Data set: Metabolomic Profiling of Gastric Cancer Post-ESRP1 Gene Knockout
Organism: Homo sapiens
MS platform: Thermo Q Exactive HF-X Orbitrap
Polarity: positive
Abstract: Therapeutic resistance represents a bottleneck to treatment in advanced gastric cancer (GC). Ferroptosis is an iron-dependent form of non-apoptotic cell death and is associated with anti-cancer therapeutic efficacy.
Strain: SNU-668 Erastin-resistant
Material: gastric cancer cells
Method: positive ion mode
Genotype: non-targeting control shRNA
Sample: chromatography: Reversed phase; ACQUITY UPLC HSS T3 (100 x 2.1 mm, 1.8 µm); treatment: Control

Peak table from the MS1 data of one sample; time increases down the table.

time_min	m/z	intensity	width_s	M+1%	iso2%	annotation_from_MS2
4.76	128.0192	3.6e7	5	-	-
4.76	123.0404	3.4e7	27	-	-
4.76	84.0812	2.8e8	7	-	-
4.76	73.5323	3.1e7	5	-	-
4.76	95.0442	2.0e7	10	-	-
4.76	103.5608	2.0e7	7	-	-
4.79	151.0351	1.1e8	2	-	-
4.79	128.0192	3.5e7	2	-	-
4.79	121.1224	2.8e7	6	-	-
4.79	82.0656	1.7e7	2	-	-
4.80	82.5375	1.1e8	3	-	-
4.80	100.0246	1.5e7	6	-	-
4.81	84.0812	2.8e8	5	-	-
4.81	73.5323	3.4e7	4	2	-
4.81	121.1224	2.8e7	6	-	-
4.82	94.0454	1.2e8	8	1	-
4.82	82.5376	1.1e8	2	-	-
4.82	110.0089	2.9e7	4	-	-
4.82	83.5363	1.7e7	14	-	-
4.83	151.0351	1.2e8	4	-	-
4.84	110.0089	3.1e7	7	-	-
4.84	102.1280	2.6e7	7	-	-
4.85	82.5375	1.1e8	5	-	-
4.87	73.5323	2.9e7	3	-	-
4.87	82.0656	1.8e7	6	-	-
4.88	100.0246	1.5e7	7	-	-
4.89	151.0351	1.2e8	2	-	-
4.93	82.0656	1.8e7	3	-	-
4.93	73.5323	3.1e7	3	1	-
4.94	84.0812	2.5e8	3	-	-
4.97	142.0712	2.5e7	24	-	-
4.97	103.5608	2.2e7	7	-	-
4.97	100.0247	1.5e7	5	-	-
4.98	73.5323	3.5e7	3	-	-
4.98	82.0656	1.9e7	4	-	-
5.00	84.0812	2.9e8	5	0	-
5.00	121.1224	2.8e7	10	-	-
5.01	94.0454	1.4e8	7	-	-
5.01	128.0193	3.8e7	6	-	-
5.01	73.5323	3.7e7	4	1	-
5.01	103.5608	2.5e7	9	-	-
5.01	95.0442	2.1e7	16	-	-
5.01	82.0142	1.6e7	25	-	-
5.02	102.1280	2.9e7	10	-	-
5.03	151.0351	1.3e8	8	-	-
5.03	82.5375	1.1e8	3	-	-
5.06	128.0193	3.7e7	2	-	-
5.07	151.0351	1.4e8	2	-	-
5.07	80.0499	3.1e7	3	-	-
5.07	82.0142	1.6e7	3	-	-
5.11	82.5375	1.2e8	6	-	-
5.11	121.1224	2.8e7	5	-	-
5.11	82.0142	1.6e7	2	-	-
5.11	128.0193	3.7e7	3	-	-
5.13	94.0454	1.4e8	2	-	-
5.15	84.0812	2.6e8	2	-	-
5.15	82.5375	1.3e8	3	-	-
5.15	80.0499	3.1e7	10	-	-
5.18	84.0812	2.9e8	6	-	-
5.18	121.1224	2.8e7	3	-	-
5.18	95.0442	2.4e7	13	-	-
5.18	83.5363	1.6e7	2	-	-
5.19	82.0142	1.6e7	7	-	-
5.23	94.0455	1.4e8	3	-	-
5.23	128.0192	3.6e7	5	-	-
5.24	121.1224	2.8e7	7	-	-
5.24	100.0246	1.5e7	5	-	-
5.25	84.0812	2.7e8	3	0	-
5.26	94.0454	1.6e8	12	-	-
5.26	82.0142	1.7e7	2	-	-
5.27	73.5323	3.9e7	8	2	-
5.27	110.0089	3.5e7	18	-	-
5.27	103.5608	2.9e7	18	-	-
5.27	142.0712	2.8e7	15	-	-
5.28	218.2111	4.1e7	3	15	-
5.29	82.5375	1.3e8	6	-	-
5.29	128.0192	3.8e7	4	-	-
5.29	82.0142	1.8e7	7	-	-
5.29	100.0246	1.5e7	3	-	-
5.30	151.0351	1.5e8	14	-	-
5.30	110.0089	3.4e7	7	-	-
5.30	80.0499	3.1e7	3	-	-
5.31	82.0656	1.9e7	4	-	-
5.32	84.0812	2.9e8	9	-	-
5.32	94.0454	1.6e8	3	2	-
5.32	82.5375	1.3e8	5	-	-
5.32	73.5323	3.7e7	6	-	-
5.32	80.0499	3.2e7	2	-	-
5.32	95.0442	2.5e7	5	-	-
5.33	151.0351	1.5e8	4	-	-
5.33	128.0192	3.8e7	2	-	-
5.33	121.1224	3.0e7	3	-	-
5.36	84.0812	2.7e8	2	-	-
5.36	128.0193	3.8e7	2	-	-
5.36	142.0712	2.9e7	7	-	-
5.36	262.2371	1.6e7	3	17	-
5.37	84.0812	2.9e8	6	-	-
5.38	414.3051	2.1e7	14	25	-
5.39	94.0454	1.6e8	2	-	-
5.39	151.0351	1.6e8	2	-	-
5.40	100.0247	1.5e7	3	-	-
5.43	94.0454	1.7e8	3	-	-
5.43	128.0192	3.7e7	3	-	-
5.45	73.5323	4.1e7	3	-	-
5.45	110.0089	3.6e7	7	-	-
5.45	83.5363	2.0e7	19	-	-
5.45	82.0142	1.9e7	5	-	-
5.47	151.0351	1.6e8	5	-	-
5.48	128.0192	3.9e7	2	-	-
5.48	102.1280	3.5e7	3	-	-
5.48	142.0712	3.2e7	4	-	-
5.49	82.0142	1.7e7	2	4	-
5.50	82.5376	1.3e8	4	-	-
5.50	82.0656	2.0e7	7	-	-
5.50	84.0812	3.1e8	7	-	-
5.50	94.0454	1.8e8	6	-	-
5.50	121.1224	2.9e7	13	-	-
5.51	73.5323	4.1e7	4	-	-
5.51	95.0442	2.8e7	15	-	-
5.53	83.5363	2.0e7	4	-	-
5.57	84.0813	2.8e8	2	-	-
5.57	82.5376	1.3e8	3	-	-
5.57	73.5323	4.3e7	7	-	-
5.57	80.0499	3.1e7	18	-	-
5.62	151.0351	1.8e8	3	-	-
5.62	128.0192	4.0e7	10	4	-
5.63	94.0454	2.0e8	5	-	-
5.63	82.5375	1.4e8	5	-	-
5.63	110.0089	3.8e7	11	-	-
5.63	82.0142	2.0e7	14	-	-
5.64	82.0656	1.8e7	8	-	-
5.64	100.0246	1.6e7	15	-	-
5.64	83.5363	2.2e7	10	-	-
5.67	82.5375	1.4e8	4	-	-
5.67	171.0662	1.6e7	87	-	-
5.67	84.0812	3.0e8	3	-	-
5.67	94.0454	2.0e8	2	1	-
5.67	128.0193	3.8e7	5	-	-
5.69	80.0499	2.7e7	3	-	-
5.70	94.0454	2.2e8	1	1	-
5.70	151.0351	1.9e8	4	4	15
5.70	170.0660	1.6e8	91	-	-
5.70	123.0404	5.9e7	59	13	16
5.70	73.5323	5.2e7	6	-	-
5.70	102.1280	3.8e7	13	-	-
5.70	142.0712	3.7e7	13	-	-
5.70	103.5608	3.6e7	17	-	-
5.70	95.0442	3.4e7	9	-	-
5.70	94.5458	2.5e7	18	-	-
5.70	152.0359	2.2e7	70	-	-
5.70	189.0969	2.1e7	126	-	-
5.71	172.0635	2.3e7	83	-	-
5.71	83.0379	1.9e7	105	-	-
5.71	110.0089	3.7e7	3	15	-
5.71	80.0500	2.7e7	3	-	-
5.76	103.5609	1.7e7	2	-	-
5.81	82.5376	9.7e7	3	-	-
5.82	95.0447	2.1e7	2	-	-
5.82	94.0455	1.8e8	4	-	-
5.83	110.0089	2.6e7	2	-	-
5.84	151.0352	1.6e8	10	-	-
5.85	95.0442	3.2e7	4	-	-
5.85	114.0915	1.9e7	3	-	-
5.87	82.5376	1.0e8	11	-	-
5.87	103.5609	2.9e7	13	-	-
5.89	472.3470	2.3e7	12	-	-	C22H50NO9+
5.91	530.3887	3.0e7	5	28	7	C25H56NO10+
5.92	95.0442	3.1e7	4	-	-
5.92	114.0915	2.1e7	5	-	-
5.92	246.2423	5.0e7	3	14	-	C14H32NO2+
5.92	535.3441	2.0e7	5	27	7	C25H52NaO10+
5.92	290.2683	1.5e7	3	18	-
5.93	102.1280	8.5e7	7	-	-
5.93	73.5323	3.3e7	6	-	-
5.93	183.0977	1.5e7	15	-	-
5.96	95.0442	2.1e7	2	-	-
5.99	149.0232	1.4e8	3	10	-
5.99	102.0919	1.8e7	2	-	-
5.99	223.0961	4.5e7	2	13	-
5.99	346.1491	1.5e7	3	30	14
6.00	102.0916	2.5e7	3	-	-
6.00	95.0442	1.6e7	6	-	-
6.01	80.0499	2.7e7	61	-	-
6.02	84.0812	4.3e8	9	-	-
6.02	114.0915	2.5e7	7	-	-
6.02	279.0927	1.5e7	3	18	23
6.03	274.2735	5.0e8	3	18	2
6.03	318.2996	1.5e8	3	20	2
6.03	409.1612	9.6e7	3	24	4
6.03	425.1350	9.4e7	3	24	6
6.03	121.0648	3.3e7	3	9	-	C8H9O+
6.03	362.3256	3.2e7	3	21	-
6.03	455.1539	1.9e7	2	36	11
6.03	205.0782	1.6e7	3	29	-
6.03	267.1221	1.5e7	3	20	-	C14H19O5+
6.03	387.1794	2.3e8	3	25	4
6.03	404.2058	7.2e7	3	25	4	C22H30NO6+
6.03	105.0701	4.9e7	3	10	-	C8H9+
6.04	230.2475	2.4e7	3	18	-
6.06	84.0812	4.4e8	6	-	-
6.06	376.2586	6.9e7	3	23	3
6.06	121.1224	3.3e7	45	8	-
6.06	102.0916	2.3e7	7	-	-
6.06	82.0656	2.0e7	23	-	-
6.06	477.3787	1.7e7	3	23	-
6.06	288.2892	1.2e8	4	18	2
6.07	88.1125	5.2e7	11	-	-
6.08	304.2993	7.2e7	3	22	3	C21H38N+
6.09	119.0856	1.4e8	2	10	-
6.09	225.1958	6.6e7	3	13	-	Dicyclohexylurea, C13H24N2O [M+H]+
6.09	91.0546	2.8e7	2	7	-
6.10	415.2108	6.3e8	3	28	4
6.10	437.1927	2.1e8	3	27	5
6.10	453.1665	2.1e8	4	27	6
6.10	432.2373	1.7e8	3	26	5
6.10	516.2947	5.4e7	3	32	6
6.10	135.0804	5.3e7	3	11	-	C9H11O+
6.10	281.1378	3.4e7	3	17	-	C15H21O5+
6.10	483.1854	1.9e7	3	36	10
6.10	107.0857	1.8e7	3	9	-	C8H11+
6.10	426.1953	1.5e7	2	62	-
6.10	102.1280	1.7e8	10	-	-
6.10	119.0857	1.4e8	3	10	-
6.10	91.0547	2.8e7	2	8	-
6.10	114.0915	2.2e7	3	-	-
6.11	346.3309	2.8e7	3	22	-
6.12	302.3048	7.9e7	3	18	1
6.14	359.2873	5.0e7	3	28	4
6.14	94.0454	4.1e7	7	-	-
6.14	172.1694	3.1e7	3	10	-
6.14	372.3100	1.8e7	3	22	-
6.14	377.2979	3.3e7	3	28	-
6.14	430.3455	2.8e7	3	27	4
6.14	435.3010	1.9e7	3	29	-
6.15	316.3203	2.3e7	4	23	-	C19H42NO2+
6.15	398.3256	1.6e7	3	24	-	CAR 16:1, C23H43NO4 [M+H]+
6.16	332.3305	5.4e7	3	24	2	C23H42N+
6.17	102.1280	1.9e8	4	-	-
6.17	85.0846	3.0e7	39	3	-
6.17	102.0916	2.6e7	4	-	-
6.17	114.0915	2.3e7	5	-	-
6.18	297.2028	2.8e7	4	13	-
6.19	165.0881	2.4e7	4	5	-
6.19	300.2891	1.7e7	4	23	-
6.20	374.3620	1.8e7	3	22	-
6.21	330.3359	5.4e7	4	21	3	C20H44NO2+
6.21	403.3602	1.5e8	3	23	3
6.21	400.3413	8.9e7	3	26	4	C23H46NO4+
6.21	356.3514	1.8e7	3	24	-	C22H46NO2+
6.22	426.3568	8.1e7	3	27	4	C25H48NO4+
6.24	383.2032	3.0e7	2	20	-
6.24	130.1590	1.6e7	16	-	-	C8H20N+
6.25	149.0232	1.8e8	3	8	-
6.25	301.1405	1.0e8	3	18	-
6.25	279.1586	9.6e7	3	17	-	C16H23O4+
6.25	209.0806	2.1e7	3	10	-
6.25	317.1143	1.7e7	3	20	-
6.27	84.0812	4.2e8	10	-	-
6.27	200.2007	3.2e7	3	12	-
6.27	296.2579	2.0e7	4	22	-
6.28	358.3672	2.6e7	4	22	-	C22H48NO2+
6.28	114.0915	1.8e7	10	-	-
6.29	428.3716	3.2e7	3	31	5
6.29	102.0916	3.1e7	3	-	-
6.29	425.2135	2.0e7	2	22	-
6.32	102.1280	2.5e8	9	-	-
6.32	494.3230	2.8e7	5	23	-
6.34	520.3387	2.9e7	5	30	-	LPC 18:2, C26H50NO7P [M+H]+
6.35	252.2317	1.7e7	3	16	-
6.36	102.1280	2.6e8	2	-	-
6.39	278.2474	7.4e7	4	19	-
6.39	228.2319	8.5e7	3	14	-	C14H29NO [M+H]+
6.41	303.1772	3.1e7	23	-	-
6.41	786.5996	3.0e7	11	46	13	PC 36:2, C44H84NO8P [M+H]+
6.42	254.2475	2.6e8	3	16	1	C16H32NO+
6.42	310.3098	1.9e7	19	22	-
6.43	480.3074	2.4e7	4	25	-	LPE 18:1, C23H46NO7P [M+H]+
6.45	114.0915	2.7e7	4	9	-
6.46	198.1850	2.4e7	5	17	-	C12H24NO+
6.46	170.1537	1.9e7	4	8	-	C10H20NO+
6.46	156.1381	1.5e7	4	11	-	C9H18NO+
6.46	280.2630	2.4e9	4	20	2	C18H34NO+
6.46	263.2365	4.2e8	4	20	2	C18H31O+
6.46	559.5186	1.0e8	3	40	-	C36H67N2O2+
6.46	245.2260	9.5e7	4	22	2	C18H29+
6.46	184.1694	2.2e7	4	12	-	C11H22NO+
6.46	109.1014	2.0e7	4	10	-	C8H13+
6.46	81.0703	1.6e7	8	-	-
6.46	242.2473	1.6e7	3	15	-
6.47	95.0859	3.0e7	4	8	-	C7H11+
6.47	91.0546	2.4e7	4	-	-
6.47	142.1225	2.3e7	67	-	-	C8H16NO+
6.48	496.3388	4.9e7	4	29	6	LPC 16:0, C24H50NO7P [M+H]+
6.49	438.2970	5.1e7	3	24	-	C21H45NO6P+
6.49	760.5840	3.6e7	12	54	12	PC 34:1, C42H82NO8P [M+H]+
6.49	501.3752	2.5e7	3	32	-
6.49	268.2631	2.3e7	3	20	-	C17H34NO+
6.49	559.4168	1.2e8	3	31	6
6.49	441.3175	9.9e7	3	23	3
6.49	522.3544	8.0e7	6	32	6	LPC 18:1, C26H52NO7P [M+H]+
6.49	309.2027	5.4e7	3	14	-
6.49	177.0881	4.3e7	3	10	-
6.49	499.3593	3.0e7	3	29	-
6.49	367.2444	2.4e7	3	17	-
6.49	544.3364	1.9e7	5	28	-	LPC 18:1, C26H52NO7P [M+Na]+
6.50	84.0812	3.6e8	5	-	-
6.50	102.1280	2.5e8	5	-	-
6.50	464.3126	1.5e7	3	25	-	C23H47NO6P+
6.53	256.2630	1.6e9	2	17	1
6.53	537.5342	5.1e7	2	43	10	C34H69N2O2+
6.53	561.5345	2.6e7	6	43	-
6.55	265.2522	2.2e8	4	18	2	C18H33O+
6.55	247.2416	9.5e7	5	19	-	C18H31+
6.55	226.2163	2.5e7	5	14	-	C14H28NO+
6.55	240.2318	1.9e7	5	21	-
6.56	282.2787	6.1e9	5	20	2
6.56	563.5500	3.2e8	4	39	8	C36H71N2O2+
6.56	212.2006	2.3e7	6	15	-	C13H26NO+
6.56	730.5372	1.8e7	7	51	22	PC 32:2, C40H76NO8P [M+H]+
6.59	84.0812	3.1e8	3	-	-
6.59	102.1280	2.8e8	3	-	-
6.59	463.3385	1.5e7	5	31	-
6.62	114.0915	1.8e7	8	-	-
6.64	84.0812	3.1e8	7	-	-
6.64	102.0916	2.5e7	7	-	-
6.66	414.3052	3.1e7	50	20	-	C19H44NO8+
6.67	413.2655	3.7e8	3	26	4
6.67	391.2835	1.3e8	3	26	-
6.67	149.0232	1.2e8	3	9	-
6.67	429.2393	6.3e7	3	29	9
6.67	209.0806	1.6e7	3	13	-
6.67	102.1280	3.3e8	7	-	-
6.68	284.2942	5.4e8	3	19	2
6.68	88.1125	1.1e8	82	6	-
6.69	310.3099	8.3e8	3	22	2
6.69	393.2969	5.4e7	3	26	3
6.69	293.2833	3.0e7	3	19	-
6.69	591.5812	2.3e7	4	38	-
6.74	103.1318	1.9e7	2	-	-
6.74	85.0845	1.7e7	8	-	-
6.80	102.1280	3.4e8	6	-	-
6.80	96.9221	1.5e7	5	-	-
6.83	84.0812	2.5e8	4	-	-
6.83	338.3410	2.2e8	3	24	3	C22H44NO+
6.84	312.3254	3.1e7	3	23	-
6.85	96.9221	1.6e7	4	-	-
6.87	112.8959	1.8e7	13	-	-
6.88	102.1280	3.4e8	5	-	-
6.92	121.1012	1.8e7	2	-	-	C9H13+
6.92	239.2245	1.7e7	47	-	-
6.92	449.3593	1.4e9	4	29	5
6.92	875.7301	1.8e7	3	50	16	C52H100NaO8+
6.92	315.2524	1.8e7	5	23	-	C18H35O4+
6.93	465.3333	4.1e8	4	29	6
6.93	427.3774	4.0e8	4	28	5	C26H51O4+
6.93	444.4039	1.7e8	4	28	4	C26H54NO4+
6.93	139.1116	5.4e7	3	9	-	C9H15O+
6.93	185.1170	2.5e7	4	9	-	C10H17O3+
6.93	435.2346	2.4e7	51	24	13
6.93	245.1743	2.1e7	4	13	-	C13H25O4+
6.96	102.1280	3.3e8	3	-	-
6.98	84.0811	1.6e8	4	-	-
6.99	103.1313	2.4e7	17	-	-
7.00	84.0812	1.7e8	1	-	-
7.01	84.0811	1.7e8	2	-	-
7.05	102.0919	2.2e7	3	-	-
7.06	84.0812	2.0e8	6	-	-
7.06	112.8959	1.6e7	5	-	-
7.10	477.3904	1.5e7	4	36	9
7.12	96.9221	1.6e7	3	-	-
7.13	103.1313	2.5e7	6	-	-
7.15	102.1280	3.5e8	3	-	-
7.15	96.9221	1.6e7	4	-	-
7.16	377.1928	1.5e7	51	-	-
7.21	84.0812	2.0e8	7	-	-
7.26	102.1280	3.6e8	7	-	-
7.29	116.1435	4.7e7	45	10	-	C7H18N+
7.29	130.1590	3.4e7	54	-	-	C8H20N+
7.29	535.3442	2.3e7	51	-	-
7.30	112.8959	2.3e7	15	-	-
7.31	96.9221	1.9e7	7	-	-
7.32	84.0812	1.6e8	2	-	-
7.32	303.1772	5.6e7	47	-	-
7.33	419.2607	1.6e8	50	22	4
7.33	477.3024	7.6e7	50	25	-
7.34	361.2189	1.5e8	49	18	-
7.34	102.1280	3.4e8	7	-	-
7.35	96.9221	2.2e7	4	-	-
7.36	84.0812	1.8e8	2	-	-
7.41	245.1355	2.0e7	46	-	-
7.41	80.9483	1.6e7	30	-	-
7.42	96.9221	2.3e7	4	-	-
7.43	112.8959	3.8e7	8	-	-
7.45	102.0917	2.3e7	21	-	-
7.46	82.5375	2.1e7	1	-	-
7.47	80.0499	2.3e7	13	-	-
7.48	84.0812	3.6e8	4	7	-
7.48	121.1224	2.3e7	10	8	-
7.49	95.0442	3.7e7	2	-	-
7.49	94.0455	2.9e8	3	-	-
